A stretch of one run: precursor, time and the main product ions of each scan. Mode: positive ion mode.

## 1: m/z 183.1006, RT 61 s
-----
93.070	4
97.969	20
109.072	5
111.043	4
113.963	5
116.974	5
120.027	4
123.044	11
126.093	7
128.098	5
137.947	5
138.064	16
141.087	4
141.958	15
156.082	4
158.045	5
159.970	6
164.116	4
165.088	7
170.060	4
181.071	100
183.099	39
-----

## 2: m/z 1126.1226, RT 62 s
-----
146.065	9
159.099	8
188.071	100
189.074	5
205.097	94
206.101	14
431.240	8
638.088	9
677.997	8
730.206	9
749.120	9
762.143	8
789.993	6
832.991	8
914.439	8
922.010	40
923.020	7
924.000	8
943.993	5
-----

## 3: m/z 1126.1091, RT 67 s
-----
118.062	8
132.081	10
133.080	9
144.080	9
146.059	23
159.096	8
188.070	84
189.070	13
190.075	7
205.096	100
206.102	23
207.094	7
313.173	8
526.052	8
565.955	7
786.525	8
789.994	12
802.147	7
853.219	7
905.736	7
922.010	47
923.028	6
-----

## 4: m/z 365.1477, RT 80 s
-----
115.055	43
116.068	37
130.063	52
142.067	39
143.116	44
144.079	63
167.130	37
173.130	41
176.065	35
177.100	35
183.100	26
188.070	100
205.096	72
209.070	41
243.101	31
245.121	41
263.089	33
270.900	37
307.109	39
363.155	46
-----

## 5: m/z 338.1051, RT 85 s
-----
95.056	34
105.030	25
120.082	46
145.090	28
165.062	29
181.084	35
183.101	42
191.104	27
223.111	33
285.278	25
291.056	28
313.271	28
338.109	100
-----

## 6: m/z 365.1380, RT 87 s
-----
99.093	3
120.082	3
131.970	3
183.117	4
202.095	3
243.095	3
245.078	4
251.105	4
258.183	4
327.282	3
363.177	3
365.136	100
-----

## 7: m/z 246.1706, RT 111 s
-----
118.086	7
139.035	6
143.076	5
164.929	6
187.097	10
188.067	18
188.102	8
189.097	6
191.184	6
199.183	7
201.042	6
201.064	5
202.134	6
203.930	5
211.084	6
214.160	6
224.933	6
226.157	7
230.082	5
238.904	6
244.157	5
246.169	100
-----

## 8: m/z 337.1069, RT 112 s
-----
107.063	6
110.075	6
127.110	5
129.104	6
160.111	6
221.086	5
223.096	5
246.155	5
267.046	6
295.086	5
328.121	6
330.181	6
335.162	4
337.103	100
-----

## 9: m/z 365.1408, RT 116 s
-----
110.073	88
139.040	76
171.085	92
204.072	76
211.061	100
230.039	92
240.138	92
243.096	68
245.083	84
288.322	88
327.211	80
-----

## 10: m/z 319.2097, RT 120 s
-----
116.070	5
120.075	5
121.084	6
129.101	7
156.079	6
171.100	100
172.103	9
188.075	6
200.101	19
211.113	6
220.116	6
220.140	6
244.026	6
258.097	6
272.099	5
279.219	6
281.240	5
293.204	5
300.192	5
302.181	6
304.144	5
-----

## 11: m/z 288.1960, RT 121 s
-----
91.056	8
109.101	8
123.043	39
130.095	8
137.017	7
139.038	100
143.119	10
147.043	28
151.035	11
159.009	7
159.043	7
160.051	8
161.061	10
165.054	24
171.110	15
203.031	7
207.062	17
211.078	7
219.100	7
242.142	7
259.030	7
271.163	16
-----

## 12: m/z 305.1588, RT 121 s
-----
122.038	9
130.072	6
137.060	26
138.063	15
172.013	4
179.069	5
187.108	8
187.131	5
205.113	4
211.093	5
214.114	5
216.091	5
227.064	4
232.989	4
247.226	5
258.094	5
269.101	5
285.917	5
303.090	5
303.132	5
303.160	5
305.157	100
-----

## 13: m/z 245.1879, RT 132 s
-----
127.083	14
129.059	14
130.086	18
132.101	37
136.069	14
147.116	15
153.093	12
165.090	17
166.062	14
170.138	16
197.127	100
198.129	12
199.131	17
199.186	10
211.134	12
243.134	32
245.184	43
-----

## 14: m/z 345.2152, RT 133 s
-----
105.034	17
110.036	10
125.060	21
126.063	7
139.040	19
153.054	20
154.062	24
163.075	33
169.100	8
170.060	11
185.082	100
186.082	12
187.105	12
197.094	10
205.090	7
212.088	10
214.116	17
215.098	8
215.123	9
229.115	11
246.142	21
327.200	8
-----

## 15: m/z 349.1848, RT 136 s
-----
110.035	4
120.081	6
125.061	3
127.041	3
129.070	4
139.037	4
151.041	3
153.060	4
155.033	3
163.078	3
185.081	13
197.097	3
209.097	3
211.076	3
237.091	3
253.081	3
254.091	4
255.107	3
259.098	4
300.046	3
324.111	3
349.183	100
-----

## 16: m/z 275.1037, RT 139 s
-----
100.075	6
107.036	6
117.062	6
127.052	5
128.063	7
129.069	11
130.067	13
156.080	14
159.091	33
167.065	6
168.076	6
184.075	36
188.071	11
198.054	5
202.086	100
203.091	14
217.971	6
229.098	13
258.073	22
258.131	6
259.117	6
275.100	19
-----

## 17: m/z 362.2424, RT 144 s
-----
103.053	5
105.033	14
120.078	6
128.114	6
147.041	6
151.043	6
163.077	33
166.084	5
171.156	6
181.052	7
191.035	5
195.096	5
209.029	8
210.106	5
231.165	12
234.149	5
268.097	6
292.197	6
318.707	6
346.231	7
358.867	5
362.241	100
-----

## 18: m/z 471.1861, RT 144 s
-----
110.069	6
116.070	6
155.047	6
155.070	6
166.090	7
177.998	6
211.099	8
227.176	10
228.086	6
243.046	6
244.119	6
256.079	6
311.094	6
355.231	8
369.303	7
414.269	6
440.927	8
446.219	6
449.872	7
466.185	7
468.498	6
471.182	100
-----

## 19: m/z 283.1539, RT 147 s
-----
109.061	8
125.059	5
158.996	9
181.161	6
191.941	6
193.016	6
199.114	7
205.190	5
206.075	5
227.074	8
233.074	5
234.105	7
239.156	6
242.087	7
247.136	9
251.085	21
252.083	5
253.015	5
263.249	5
265.140	17
281.135	30
283.152	100
-----

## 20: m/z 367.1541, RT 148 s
-----
93.044	8
121.040	9
122.040	8
167.030	6
167.089	5
180.055	6
186.117	5
211.148	5
216.102	5
223.043	5
252.055	5
287.193	5
291.036	5
302.026	5
349.139	14
350.140	9
350.811	6
357.091	5
361.894	5
365.134	100
365.215	8
367.150	26
-----

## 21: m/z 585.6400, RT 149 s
-----
110.072	14
189.092	9
233.128	9
237.131	9
257.137	10
291.128	8
319.176	10
325.163	8
331.113	8
333.687	8
337.095	11
351.139	14
359.119	10
383.127	10
482.234	9
512.279	10
567.363	9
578.666	10
579.570	10
583.198	12
583.312	12
585.634	100
-----

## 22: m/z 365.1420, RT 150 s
-----
110.073	47
120.078	53
121.067	51
129.102	100
167.089	53
175.936	49
199.031	47
203.150	53
234.095	53
249.131	44
260.165	53
261.134	56
263.065	44
268.133	56
275.165	49
300.221	65
346.168	56
348.224	44
356.089	51
362.245	77
363.075	44
363.235	91
-----

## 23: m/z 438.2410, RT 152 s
-----
108.024	16
130.064	18
174.131	15
181.086	15
187.140	14
251.124	14
252.083	17
265.149	14
302.112	18
309.105	16
325.153	16
327.016	20
337.033	16
344.177	16
360.189	15
378.738	21
382.093	15
382.248	15
429.208	17
430.275	17
436.209	14
438.236	100
-----

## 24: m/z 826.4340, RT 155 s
-----
170.099	10
228.134	22
312.192	13
329.177	16
369.180	16
395.230	12
399.213	11
438.214	17
471.230	10
539.187	22
604.306	12
635.740	10
645.834	12
655.344	11
662.332	11
704.941	12
803.871	12
810.395	18
812.404	13
823.476	11
823.990	10
826.426	100
-----

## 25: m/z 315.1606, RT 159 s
-----
103.055	12
105.034	34
107.048	10
115.054	11
118.066	8
120.080	21
123.041	9
128.060	7
142.069	8
144.062	8
149.058	35
181.060	10
211.074	20
223.070	16
225.092	17
229.135	7
237.086	17
239.082	8
241.088	11
279.137	100
280.140	35
297.146	11
-----

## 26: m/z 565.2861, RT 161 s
-----
174.065	6
181.052	8
198.087	6
219.096	6
223.073	6
235.096	8
290.172	6
293.071	6
306.161	5
332.127	6
337.104	16
337.164	8
352.925	5
366.214	6
371.112	5
378.202	7
461.095	6
496.754	6
507.584	6
545.306	6
558.790	7
565.282	100
-----

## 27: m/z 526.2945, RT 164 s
-----
107.047	22
110.054	22
121.069	20
123.044	22
124.115	20
134.045	20
139.073	25
181.999	20
215.060	20
219.099	33
229.018	19
281.131	26
307.142	26
310.095	25
320.121	20
359.093	22
452.203	25
482.252	21
506.287	26
514.750	21
524.262	25
526.293	100
-----

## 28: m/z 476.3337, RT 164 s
-----
99.091	23
120.080	96
121.086	22
147.050	27
159.111	26
163.071	22
166.085	23
169.088	23
199.085	25
212.099	27
224.122	25
247.098	30
265.153	56
297.147	59
326.165	29
339.208	29
340.667	25
344.144	23
419.131	23
456.725	25
467.904	29
476.327	100
-----

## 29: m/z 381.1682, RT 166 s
-----
101.060	7
107.090	8
121.040	23
122.049	6
128.071	6
187.151	6
195.110	6
211.128	6
212.062	6
221.126	8
234.104	7
235.078	7
245.040	6
267.069	6
289.177	6
321.129	6
324.136	8
341.695	7
363.154	43
364.153	11
379.213	7
381.166	100
-----

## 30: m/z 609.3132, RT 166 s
-----
153.053	4
159.096	4
184.076	4
188.027	5
226.120	4
231.120	4
248.159	4
268.136	5
290.162	5
308.161	6
321.122	4
322.138	4
323.150	6
351.181	4
365.130	4
366.140	6
382.330	4
403.135	4
540.593	5
543.607	7
607.162	5
609.310	100
-----

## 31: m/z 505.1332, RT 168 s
-----
129.102	8
143.059	8
159.086	8
163.096	8
176.123	8
181.053	9
209.070	8
209.153	11
252.004	8
265.135	12
269.048	8
270.103	8
309.182	8
324.071	8
327.099	8
338.105	10
343.145	8
365.724	9
403.123	8
423.751	8
502.269	12
505.132	100
-----

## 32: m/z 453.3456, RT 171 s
-----
99.048	6
100.112	15
105.071	6
107.051	6
110.029	7
127.041	7
129.070	6
155.070	6
182.152	11
183.152	7
220.149	6
227.085	11
227.106	7
245.118	8
271.087	6
291.114	10
301.062	7
309.101	6
372.200	6
427.286	6
451.231	9
453.343	100
-----

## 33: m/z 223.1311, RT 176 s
-----
107.071	13
121.040	8
122.101	8
127.074	10
129.000	8
135.079	8
160.121	8
162.160	8
163.133	23
170.053	7
191.079	8
203.065	10
204.047	8
205.078	6
207.136	7
214.090	11
214.122	31
219.089	9
223.130	100
-----

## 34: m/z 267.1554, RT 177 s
-----
96.088	4
107.051	3
128.055	3
140.988	4
143.061	4
152.108	3
154.071	4
163.147	3
174.092	3
178.131	4
183.104	4
189.070	4
191.108	2
204.084	3
207.106	3
207.131	4
213.033	4
231.137	6
249.121	3
261.253	4
265.140	13
267.157	100
-----

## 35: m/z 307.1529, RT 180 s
-----
112.122	8
115.055	8
119.047	7
127.034	7
127.108	7
133.062	8
149.092	7
156.977	7
219.087	15
240.098	9
247.084	11
264.095	9
264.163	8
271.156	7
279.070	9
301.090	8
305.136	14
305.181	5
307.151	100
-----

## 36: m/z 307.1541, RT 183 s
-----
109.028	7
121.066	6
129.074	5
133.085	5
133.972	6
147.043	7
172.072	6
186.884	7
193.091	6
199.023	5
201.115	6
204.010	7
211.955	6
229.120	6
247.083	6
249.099	6
252.162	7
260.097	7
272.986	6
275.062	5
305.131	10
307.152	100
-----

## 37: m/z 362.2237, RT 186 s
-----
105.035	35
124.082	18
125.101	17
155.098	19
163.075	100
164.082	29
168.110	17
177.111	18
178.115	19
183.106	25
197.095	17
221.144	17
243.105	17
243.150	42
245.143	17
246.143	17
332.961	18
340.711	30
342.747	17
343.155	38
345.182	20
362.224	31
-----

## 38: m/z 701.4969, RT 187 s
-----
93.066	10
125.061	6
155.072	6
157.106	8
163.129	7
177.090	5
181.049	12
182.058	5
195.038	6
204.050	6
246.165	7
251.048	6
359.085	7
433.924	7
501.391	6
510.676	8
572.598	7
585.881	6
620.611	7
699.399	6
699.651	6
701.491	100
-----

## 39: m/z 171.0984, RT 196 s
-----
95.085	7
97.994	7
109.102	10
119.086	7
124.051	8
126.969	7
128.948	7
130.010	14
131.163	8
132.002	19
140.974	7
145.001	10
150.014	8
151.113	8
155.107	14
169.120	8
171.099	100
-----

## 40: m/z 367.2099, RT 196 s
-----
117.070	6
145.061	6
155.104	6
157.064	7
181.059	5
183.093	6
207.091	6
225.094	6
243.092	9
249.108	5
251.128	31
252.120	6
277.074	5
291.153	11
293.136	6
309.167	26
310.060	5
311.143	6
365.135	100
365.190	20
365.229	24
367.208	82
-----

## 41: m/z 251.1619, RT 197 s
-----
101.064	6
123.118	5
125.057	12
135.039	6
151.114	5
156.074	6
181.054	5
189.067	6
195.118	5
197.947	5
200.031	5
229.991	5
249.111	4
249.145	9
251.160	100
-----

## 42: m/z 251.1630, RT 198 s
-----
97.038	3
99.984	3
109.107	3
119.088	4
134.052	3
143.078	3
145.011	3
149.097	4
155.087	3
156.099	3
165.090	3
171.112	6
191.106	3
193.125	4
195.100	4
209.942	3
217.200	4
231.095	3
233.157	3
246.926	4
249.152	11
251.161	100
-----

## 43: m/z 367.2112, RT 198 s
-----
96.061	7
105.073	6
127.110	6
137.050	7
167.071	12
190.075	6
195.032	7
195.099	8
243.117	9
250.948	8
251.128	24
252.131	16
291.154	10
291.189	7
292.163	11
309.166	14
329.930	6
349.199	9
365.135	49
365.190	17
365.234	10
367.208	100
-----

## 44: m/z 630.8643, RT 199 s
-----
91.050	11
194.048	10
207.108	12
237.131	10
261.132	12
277.107	13
349.181	21
365.188	18
393.206	18
404.234	10
437.238	12
481.261	11
611.348	10
619.867	33
620.372	18
620.898	13
621.379	13
622.338	38
628.380	22
628.706	10
628.887	13
630.859	100
-----

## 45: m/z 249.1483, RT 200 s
-----
107.082	6
129.029	7
132.044	6
158.050	6
163.073	6
170.055	6
179.021	6
186.088	6
189.086	6
191.090	6
193.116	7
194.078	6
201.084	6
209.105	6
215.142	6
219.088	6
224.030	7
227.106	6
229.994	6
237.094	6
247.130	6
249.146	100
-----

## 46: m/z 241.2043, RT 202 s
-----
95.089	5
138.004	5
139.072	5
151.073	5
153.130	5
155.042	5
163.073	12
164.072	5
175.040	5
184.095	6
197.017	5
201.039	5
207.136	13
209.154	22
219.052	7
221.114	6
223.097	5
223.132	6
232.082	9
234.113	5
239.122	13
241.202	100
-----

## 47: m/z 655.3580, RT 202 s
-----
117.071	9
204.104	8
211.099	8
245.080	8
259.149	8
296.201	8
375.114	9
393.202	12
464.054	11
492.545	8
512.128	8
520.159	9
525.284	10
546.350	9
562.311	10
651.593	9
652.332	13
652.869	40
653.213	9
653.369	39
653.711	9
655.354	100
-----

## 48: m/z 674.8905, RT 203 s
-----
123.078	16
133.090	24
163.078	17
267.157	16
333.181	19
335.179	19
337.102	17
349.181	22
365.139	29
399.098	17
409.238	12
510.173	13
536.492	13
561.492	12
663.887	24
664.390	17
666.375	20
666.871	40
667.392	13
672.409	78
672.915	20
674.881	100
-----

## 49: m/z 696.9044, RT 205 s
-----
133.085	18
138.081	10
181.049	9
188.103	9
241.146	9
245.145	10
305.153	11
353.162	10
357.155	8
407.213	8
525.296	12
534.973	10
565.276	9
614.357	8
669.883	10
685.913	19
686.408	10
686.912	10
688.888	13
694.422	30
694.925	41
696.896	100
-----

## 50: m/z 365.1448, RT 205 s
-----
127.072	71
146.071	93
159.046	71
167.114	79
187.107	82
195.127	82
197.120	82
203.111	79
207.134	75
249.175	79
260.059	82
264.138	82
267.098	79
273.281	96
291.185	82
292.194	79
295.103	89
317.083	93
331.160	75
363.145	75
363.172	100
363.207	75
-----

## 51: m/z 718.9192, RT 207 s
-----
112.049	19
133.084	33
181.049	34
182.052	21
201.124	23
209.102	21
233.080	24
289.173	21
343.102	27
356.164	27
367.202	28
393.216	36
437.238	21
481.268	20
526.289	24
655.377	19
707.911	35
710.908	31
716.434	77
716.934	97
717.252	22
718.915	100
-----

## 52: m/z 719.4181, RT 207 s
-----
133.088	48
181.047	33
221.137	17
229.149	12
259.162	13
269.155	13
338.191	13
343.099	20
351.213	13
363.215	17
384.221	19
393.205	15
407.231	16
449.763	15
526.296	16
609.311	12
710.397	22
710.910	19
716.434	36
716.666	12
716.934	64
719.411	100
-----

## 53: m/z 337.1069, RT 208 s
-----
113.062	5
143.071	6
149.092	7
153.090	8
155.104	8
165.088	6
166.131	8
177.084	9
183.104	6
223.132	8
234.070	6
256.095	6
273.058	7
275.079	13
277.207	7
291.162	6
295.094	8
302.122	8
303.153	7
335.153	9
335.185	42
337.104	100
-----

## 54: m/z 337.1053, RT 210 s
-----
101.056	6
109.099	8
111.116	9
121.095	6
123.050	7
128.067	6
139.035	7
180.071	6
188.073	6
209.130	6
231.111	6
233.122	6
250.133	8
254.050	7
271.107	6
275.080	12
278.091	7
318.044	6
321.228	8
331.131	9
335.180	23
337.103	100
-----

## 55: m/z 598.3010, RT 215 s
-----
104.105	9
115.055	9
117.072	9
123.079	9
125.003	9
134.085	9
147.082	9
155.085	9
175.064	10
184.073	42
210.152	9
233.132	10
253.095	14
355.961	11
388.074	10
420.231	12
437.240	9
469.269	11
473.776	9
498.258	10
579.939	10
598.297	100
-----

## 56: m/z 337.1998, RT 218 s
-----
91.054	23
105.070	23
107.073	26
125.054	28
130.068	23
165.121	28
170.109	25
187.077	25
198.146	27
241.146	26
265.146	25
277.147	27
317.098	25
317.211	25
318.195	25
321.203	23
335.119	23
335.183	37
335.219	51
337.197	100
-----

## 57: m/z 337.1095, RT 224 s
-----
105.071	14
114.093	14
120.081	16
125.098	17
129.068	13
131.038	14
141.116	13
149.097	13
157.100	14
164.077	18
166.085	19
167.101	14
176.004	13
215.180	12
217.115	16
219.172	27
236.171	16
248.052	12
295.206	13
300.088	14
318.171	14
335.182	100
-----

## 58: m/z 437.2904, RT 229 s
-----
97.063	7
163.116	7
167.114	7
196.105	7
211.029	8
225.113	12
227.126	8
232.082	8
241.149	8
255.097	7
265.042	7
283.153	7
289.177	7
327.203	7
330.184	7
339.164	7
377.118	7
399.272	7
403.270	7
435.233	21
435.272	30
437.287	100
-----

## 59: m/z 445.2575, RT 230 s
-----
105.068	7
119.086	7
121.101	8
136.116	6
165.970	6
193.998	6
201.033	8
229.156	7
248.165	8
251.080	7
251.160	100
252.163	24
258.004	6
259.121	7
284.211	7
306.694	7
308.066	6
315.998	7
317.005	7
393.246	7
429.250	7
431.223	7
-----

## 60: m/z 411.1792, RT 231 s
-----
97.095	5
105.069	6
125.098	5
133.099	6
171.116	5
177.087	6
197.006	6
201.036	7
212.986	6
217.083	100
218.086	19
223.074	6
233.083	7
287.051	5
291.119	6
312.157	5
325.131	6
340.153	6
349.085	6
359.100	6
409.216	15
409.259	11
-----

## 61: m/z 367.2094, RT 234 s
-----
131.083	5
144.143	8
184.076	7
205.125	7
209.110	6
257.156	5
280.154	6
283.090	6
284.178	6
285.084	6
295.168	7
307.187	5
329.159	7
332.192	5
347.224	6
349.195	5
356.194	7
365.134	100
365.187	13
365.225	13
365.298	6
367.207	37
-----

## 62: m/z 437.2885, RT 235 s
-----
114.094	8
131.088	8
137.066	7
150.067	6
197.008	6
225.105	7
233.159	7
239.144	8
273.189	11
299.082	6
299.763	6
311.199	6
313.222	6
317.094	7
321.271	6
334.141	7
368.226	6
377.228	11
420.226	8
435.233	16
435.274	11
437.288	100
-----

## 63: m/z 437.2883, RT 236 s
-----
95.089	8
117.070	9
134.082	10
135.042	8
163.108	8
173.099	9
195.071	9
203.037	8
215.142	9
225.153	8
227.125	21
245.036	8
315.181	9
320.178	8
335.887	9
338.136	9
341.181	8
342.199	8
399.072	8
401.222	11
435.271	17
437.286	100
-----

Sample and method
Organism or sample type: Homo sapiens
Acquired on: maXis
Preparation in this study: Skin swab extracts analysed by LC-MS/MS on a Bruker maXis qTOF; reference samples (standards, microbial cultures) run in the same way.
Material: skin swab
Data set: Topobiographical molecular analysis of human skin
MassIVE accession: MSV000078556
